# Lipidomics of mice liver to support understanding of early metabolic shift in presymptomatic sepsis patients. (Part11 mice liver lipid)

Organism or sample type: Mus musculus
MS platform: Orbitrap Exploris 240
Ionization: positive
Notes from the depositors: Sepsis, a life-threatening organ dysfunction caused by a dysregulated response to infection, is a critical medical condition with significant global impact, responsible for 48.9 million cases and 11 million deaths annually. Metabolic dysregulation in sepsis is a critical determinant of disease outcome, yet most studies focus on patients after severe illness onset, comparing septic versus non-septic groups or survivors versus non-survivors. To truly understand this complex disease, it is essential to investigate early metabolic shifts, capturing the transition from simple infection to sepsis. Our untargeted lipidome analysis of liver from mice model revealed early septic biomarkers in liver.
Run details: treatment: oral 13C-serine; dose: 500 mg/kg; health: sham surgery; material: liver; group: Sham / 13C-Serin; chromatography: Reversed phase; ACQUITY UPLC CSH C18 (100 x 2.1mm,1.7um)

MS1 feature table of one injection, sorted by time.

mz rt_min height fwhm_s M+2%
274.274 9.47 2.8e5 18 -
726.596 9.47 2.4e5 7 -
757.621 9.47 2.1e5 8 -
994.527 9.47 1.9e5 6 -
912.528 9.48 8.3e5 11 -
864.265 9.48 5.6e5 9 -
771.575 9.48 5.2e5 10 -
974.498 9.48 3.6e5 9 -
848.554 9.48 3.1e5 6 -
1151.862 9.48 2.3e5 5 -
834.677 9.48 2.2e5 10 -
763.640 9.48 2.2e5 9 -
841.206 9.48 2.1e5 7 -
558.422 9.48 1.9e5 12 -
874.343 9.49 9.5e5 10 62
891.211 9.49 9.1e5 10 70
798.599 9.49 8.1e5 10 -
968.294 9.49 5.9e5 11 -
948.178 9.49 3.2e5 10 -
819.639 9.49 3.0e5 8 -
1162.233 9.49 2.8e5 15 -
654.456 9.49 2.3e5 12 -
985.237 9.49 2.2e5 14 -
355.070 9.49 2.1e5 12 -
820.584 9.50 6.1e5 9 -
865.267 9.50 5.2e5 10 -
813.551 9.50 5.0e5 7 -
840.527 9.50 4.9e5 10 58
803.161 9.50 4.9e5 11 -
900.182 9.50 3.6e5 11 -
752.560 9.50 3.5e5 16 -
846.543 9.50 3.3e5 10 -
931.250 9.50 3.0e5 10 -
845.291 9.50 2.9e5 9 -
1042.483 9.50 2.5e5 6 -
615.180 9.50 2.4e5 8 -
840.210 9.50 2.3e5 7 -
783.638 9.50 2.0e5 9 -
745.548 9.50 1.9e5 8 -
954.281 9.51 1.4e6 13 -
956.280 9.51 1.3e6 12 31
730.538 9.51 7.4e5 10 -
741.193 9.51 7.0e5 8 54
860.329 9.51 6.9e5 8 53
828.553 9.51 2.5e5 7 -
984.246 9.51 1.9e5 10 -
824.274 9.52 1.2e6 8 -
849.311 9.52 1.0e6 9 15
984.309 9.52 7.2e5 13 -
833.673 9.52 3.5e5 9 -
299.062 9.52 3.3e5 8 -
801.160 9.53 6.9e5 12 -
637.480 9.53 5.8e5 15 -
819.178 9.53 4.1e5 9 -
859.305 9.53 4.0e5 10 -
931.202 9.53 3.5e5 10 -
947.181 9.53 3.5e5 10 -
896.499 9.53 2.9e5 3 -
929.247 9.54 1.3e6 11 -
955.283 9.54 1.2e6 13 -
632.524 9.54 6.9e5 20 -
969.299 9.54 4.6e5 13 58
932.204 9.54 3.8e5 11 -
388.254 9.54 1.9e5 7 -
922.217 9.55 1.8e6 10 -
923.219 9.55 1.7e6 10 -
982.310 9.55 9.6e5 12 -
936.233 9.55 6.6e5 8 -
1047.200 9.55 4.2e5 12 -
950.247 9.55 3.9e5 9 -
939.231 9.55 2.8e5 9 -
690.264 9.55 2.7e5 7 -
985.310 9.56 4.6e5 12 -
915.117 9.56 3.7e5 9 80
949.180 9.56 2.4e5 14 -
214.918 9.57 2.8e5 95 -
1044.202 9.59 6.0e5 16 -
1000.268 9.59 5.7e5 10 89
1046.204 9.59 5.5e5 12 -
938.232 9.59 4.7e5 9 -
1102.263 9.59 2.2e5 7 -
1030.171 9.61 3.2e5 7 -
679.471 9.61 3.1e5 5 -
952.249 9.61 2.6e5 10 -
936.304 9.61 2.1e5 8 -
653.453 9.62 5.4e5 13 -
596.573 9.62 3.1e5 4 -
1004.261 9.62 2.0e5 6 -
611.608 9.63 1.9e6 8 18
583.579 9.63 2.8e5 4 -
1028.171 9.63 2.6e5 8 -
686.571 9.63 2.2e5 4 -
598.596 9.63 2.2e5 5 -
1100.267 9.63 2.0e5 6 -
576.475 9.64 2.2e6 7 -
658.540 9.64 3.9e5 8 -
663.495 9.64 3.6e5 8 -
304.300 9.64 2.1e5 8 -
860.520 9.64 1.9e5 3 -
1098.012 9.65 8.5e5 6 79
868.653 9.65 2.9e5 5 -
1370.094 9.66 1.0e6 6 39
768.554 9.66 7.6e5 12 -
851.560 9.66 6.8e5 10 -
770.561 9.66 3.9e5 4 -
587.464 9.66 3.9e5 6 -
995.557 9.66 3.9e5 3 -
968.559 9.66 3.8e5 4 -
526.432 9.67 2.8e5 104 -
452.395 9.67 2.0e5 8 -
1237.351 9.68 4.3e5 8 -
1160.233 9.68 3.6e5 11 -
790.559 9.68 3.2e5 10 -
203.086 9.69 1.3e6 10 -
895.558 9.69 7.7e5 12 -
1226.355 9.69 6.9e5 8 -
806.570 9.69 5.9e5 14 -
898.490 9.69 5.8e5 13 -
769.556 9.69 5.8e5 10 -
790.613 9.69 3.7e5 11 -
817.544 9.69 2.9e5 4 -
331.248 9.69 2.4e5 14 -
424.364 9.69 1.9e5 6 -
850.563 9.70 1.6e6 11 -
1104.171 9.70 1.4e6 10 107
830.502 9.70 1.3e6 12 -
822.092 9.70 1.2e6 7 -
866.644 9.70 8.7e5 7 -
836.515 9.70 7.2e5 15 -
794.596 9.70 5.3e5 5 -
812.025 9.70 5.0e5 3 -
770.605 9.70 4.6e5 10 -
227.450 9.70 4.2e5 8 -
918.559 9.70 3.1e5 6 -
821.049 9.72 1.1e6 7 -
865.640 9.72 9.8e5 10 -
202.653 9.72 8.8e5 9 -
1228.851 9.72 6.5e5 5 -
883.687 9.72 5.7e5 10 -
884.691 9.72 5.2e5 12 -
890.539 9.72 4.7e5 12 -
900.571 9.73 8.6e5 12 -
1261.378 9.73 4.2e5 9 -
651.532 9.73 4.0e5 7 -
202.898 9.73 3.4e5 8 -
482.405 9.73 3.3e5 14 -
1226.874 9.73 3.2e5 8 -
1227.814 9.73 3.2e5 6 -
833.087 9.74 1.5e6 10 -
830.074 9.74 8.7e5 7 -
424.778 9.74 8.4e5 8 -
831.506 9.74 6.9e5 12 -
876.505 9.74 6.3e5 10 -
1236.838 9.74 5.3e5 6 -
202.904 9.74 4.0e5 10 -
1162.231 9.74 3.7e5 7 -
924.270 9.75 1.7e6 13 -
820.550 9.75 8.6e5 9 -
807.572 9.75 5.4e5 14 -
832.046 9.75 4.8e5 10 -
202.647 9.75 4.4e5 10 -
1225.348 9.75 3.8e5 10 -
880.157 9.75 3.8e5 8 -
1216.317 9.75 3.7e5 7 -
227.447 9.75 3.3e5 5 -
894.555 9.76 1.2e6 14 -
821.593 9.76 9.5e5 8 -
892.543 9.76 3.9e5 5 -
817.547 9.76 3.8e5 5 -
899.494 9.76 3.4e5 13 -
224.128 9.77 9.7e5 326 -
819.573 9.77 7.1e5 11 -
824.556 9.77 6.3e5 11 -
962.538 9.77 4.0e5 16 -
877.509 9.77 3.7e5 10 -
1161.236 9.77 3.2e5 9 -
862.524 9.77 3.1e5 3 -
808.583 9.78 1.9e6 12 -
925.271 9.78 1.4e6 12 -
829.575 9.78 7.2e5 9 -
917.558 9.78 6.7e5 12 -
879.157 9.78 6.2e5 16 -
425.279 9.78 5.5e5 10 -
969.568 9.78 2.8e5 5 -
966.562 9.79 7.2e5 14 -
994.558 9.79 4.7e5 14 -
890.281 9.80 1.1e6 8 84
877.159 9.80 8.9e5 10 -
954.246 9.80 5.9e5 8 -
389.397 9.80 3.6e5 139 -
1030.171 9.80 2.2e5 5 -
1024.506 9.80 2.2e5 6 -
963.541 9.81 2.6e5 7 -
915.117 9.82 1.4e6 8 81
818.568 9.82 1.2e6 10 -
920.201 9.82 9.3e5 8 -
921.203 9.82 9.2e5 10 -
858.600 9.82 7.5e5 7 -
653.453 9.82 2.2e5 6 -
864.252 9.82 2.1e5 6 -
936.233 9.83 2.7e6 8 84
950.249 9.83 2.6e6 9 84
901.136 9.83 7.2e5 8 -
1162.233 9.83 2.3e5 5 -
900.136 9.84 6.9e5 8 -
899.140 9.84 6.3e5 9 -
679.471 9.84 2.3e5 7 -
908.202 9.84 2.1e5 6 86
878.159 9.86 6.1e5 15 -
1072.233 9.86 4.5e5 11 -
1076.232 9.86 1.9e5 7 -
603.439 9.87 2.3e6 9 13
663.494 9.87 3.0e5 6 -
658.540 9.87 2.8e5 11 -
587.465 9.89 2.6e6 9 10
610.541 9.89 8.7e5 9 -
1087.250 9.89 2.1e5 7 54
582.509 9.90 2.2e6 10 12
1044.203 9.90 1.1e6 13 -
1046.203 9.90 9.8e5 13 -
816.214 9.90 5.3e5 9 -
624.557 9.90 3.7e5 9 -
815.214 9.91 6.0e5 9 -
850.250 9.91 4.5e5 50 66
288.922 9.91 3.1e5 16 -
1073.234 9.92 3.9e5 9 58
1100.267 9.92 3.3e5 11 99
878.282 9.93 2.0e5 10 -
350.893 9.96 2.6e5 16 -
282.905 9.97 3.0e5 17 -
214.918 10.01 2.6e5 19 -
761.239 10.03 6.4e5 12 -
1058.312 10.03 3.8e5 6 70
1044.287 10.03 2.1e5 4 -
760.237 10.04 7.9e5 12 -
1002.247 10.04 6.5e5 9 -
1030.278 10.04 5.5e5 12 69
1003.250 10.05 7.0e5 10 59
762.235 10.05 5.3e5 11 -
848.615 10.07 2.8e5 12 -
710.518 10.07 2.3e5 3 -
768.554 10.08 2.2e6 10 -
894.563 10.08 3.7e5 11 -
873.560 10.09 4.8e5 8 -
203.081 10.09 4.6e5 9 -
928.528 10.09 3.5e5 14 -
540.446 10.09 2.4e5 6 -
550.217 10.09 1.9e5 5 -
798.596 10.10 9.8e5 9 -
412.778 10.10 9.4e5 11 -
203.086 10.10 8.6e5 11 -
866.542 10.10 6.3e5 11 -
841.579 10.10 4.5e5 6 -
860.523 10.10 3.7e5 14 -
907.555 10.10 3.6e5 13 -
854.576 10.10 2.8e5 12 -
928.254 10.10 2.7e5 8 -
586.522 10.10 2.7e5 9 -
570.457 10.10 2.6e5 5 -
876.570 10.11 1.9e6 10 -
839.569 10.11 6.8e5 8 -
1224.377 10.11 6.5e5 6 -
786.450 10.11 6.1e5 10 -
893.559 10.11 5.8e5 12 -
971.561 10.11 4.7e5 10 -
770.559 10.11 4.4e5 9 -
868.544 10.11 3.7e5 12 -
922.515 10.11 3.3e5 10 -
878.577 10.11 2.8e5 11 -
388.254 10.11 2.2e5 21 -
470.368 10.11 1.9e5 8 -
826.559 10.12 1.3e6 8 -
942.560 10.12 1.0e6 11 -
938.539 10.12 9.5e5 12 -
874.067 10.12 5.9e5 7 -
1232.867 10.12 5.0e5 6 -
1043.299 10.12 4.8e5 11 -
835.057 10.12 3.6e5 10 -
848.559 10.12 3.4e5 6 -
1013.563 10.12 3.4e5 6 -
958.533 10.12 3.1e5 6 -
1020.538 10.12 3.0e5 10 -
967.210 10.12 2.8e5 11 -
870.552 10.13 1.9e6 12 24
809.084 10.13 1.9e6 8 -
805.575 10.13 1.3e6 8 -
1005.168 10.13 1.0e6 11 67
840.570 10.13 6.0e5 7 -
859.691 10.13 5.8e5 8 -
1199.375 10.13 5.0e5 6 -
1190.385 10.13 4.8e5 6 -
477.756 10.13 4.7e5 8 -
748.587 10.13 3.2e5 10 -
830.641 10.13 2.9e5 9 -
274.274 10.13 2.8e5 27 -
242.121 10.13 2.8e5 22 -
1017.262 10.13 2.5e5 14 -
665.459 10.13 2.1e5 9 -
227.452 10.13 2.0e5 8 -
556.442 10.13 2.0e5 34 -
1224.874 10.14 9.7e5 6 -
877.575 10.14 9.4e5 10 -
1040.302 10.14 8.8e5 10 -
818.608 10.14 8.5e5 10 29
1198.874 10.14 7.1e5 7 -
844.651 10.14 7.0e5 11 -
1026.280 10.14 6.4e5 12 -
413.279 10.14 6.3e5 8 -
1201.379 10.14 5.8e5 7 -
892.544 10.14 4.8e5 9 -
867.542 10.14 4.2e5 8 -
1006.527 10.14 3.4e5 12 -
1011.247 10.14 2.9e5 4 -
564.534 10.14 2.1e5 12 -
797.592 10.15 1.4e6 8 -
970.556 10.15 9.8e5 9 -
906.548 10.15 5.1e5 13 -
944.564 10.15 4.9e5 9 -
855.574 10.15 4.1e5 9 -
990.188 10.15 4.0e5 12 -
1233.367 10.15 3.9e5 7 -
929.521 10.15 2.7e5 12 -
1012.267 10.16 2.1e6 12 85
874.571 10.16 5.6e5 9 -
1449.089 10.16 4.3e5 5 -
799.093 10.16 3.9e5 7 -
478.258 10.16 2.6e5 5 -
1028.286 10.17 5.7e5 13 -
939.542 10.17 5.3e5 12 -
1008.163 10.17 4.5e5 10 -
222.112 10.17 2.3e5 37 -
718.538 10.19 1.9e6 13 18
1399.073 10.19 7.7e5 6 49
887.540 10.19 3.4e5 13 -
740.518 10.19 1.9e5 7 -
813.619 10.20 2.7e6 12 10
1042.296 10.20 6.7e5 11 -
1000.512 10.20 2.9e5 5 -
865.543 10.21 2.2e5 3 -
708.554 10.21 1.9e5 6 -
1044.284 10.22 2.1e5 4 -
432.280 10.22 2.0e5 10 -
796.584 10.23 4.3e5 10 -
661.551 10.23 2.0e5 7 -
686.572 10.24 2.2e6 7 14
1203.972 10.24 9.8e5 7 41
700.588 10.24 8.9e5 9 -
1253.988 10.24 3.9e5 5 38
665.591 10.24 2.2e5 8 -
582.509 10.24 2.0e5 9 -
350.893 10.25 2.5e5 13 -
634.539 10.25 2.0e5 9 -
1072.233 10.26 8.4e5 8 86
1086.250 10.26 3.5e5 7 75
282.905 10.26 3.0e5 16 -
728.231 10.26 2.6e5 11 54
650.572 10.27 1.8e6 9 14
664.586 10.27 3.6e5 10 -
288.922 10.27 2.6e5 15 -
675.452 10.27 2.2e5 9 -
214.918 10.28 2.2e5 15 -
311.258 10.28 2.1e5 8 -
1100.267 10.30 1.2e6 10 100
1076.231 10.30 3.3e5 7 -
570.457 10.35 2.3e5 13 -
804.284 10.36 6.3e5 11 -
817.300 10.36 2.7e5 3 -
1134.200 10.36 2.6e5 5 -
855.149 10.37 1.4e6 9 -
857.148 10.37 8.3e5 9 -
1104.170 10.37 7.7e5 11 -
894.281 10.37 2.6e5 5 -
540.448 10.37 2.3e5 4 -
968.298 10.37 1.9e5 4 -
954.280 10.38 4.0e5 10 -
440.358 10.38 2.1e5 6 -
803.285 10.39 1.1e6 11 -
802.284 10.39 1.1e6 9 -
371.241 10.39 7.8e5 10 -
984.310 10.39 5.7e5 7 -
956.280 10.39 4.5e5 6 -
848.235 10.39 3.7e5 5 -
850.238 10.39 3.7e5 5 -
841.173 10.39 3.7e5 6 -
805.283 10.39 3.3e5 8 -
236.168 10.39 2.6e5 6 -
891.282 10.40 1.1e6 10 35
803.162 10.40 2.0e5 5 -
856.149 10.42 1.0e6 8 -
890.282 10.42 1.0e6 10 -
713.590 10.42 6.1e5 12 -
1162.230 10.42 5.9e5 7 37
875.492 10.42 5.4e5 5 -
1160.233 10.42 4.3e5 8 -
849.236 10.42 3.9e5 5 -
936.459 10.42 3.4e5 5 -
1004.441 10.42 2.8e5 4 -
1105.171 10.43 9.0e5 11 69
824.557 10.43 7.2e5 5 -
982.312 10.43 6.6e5 8 -
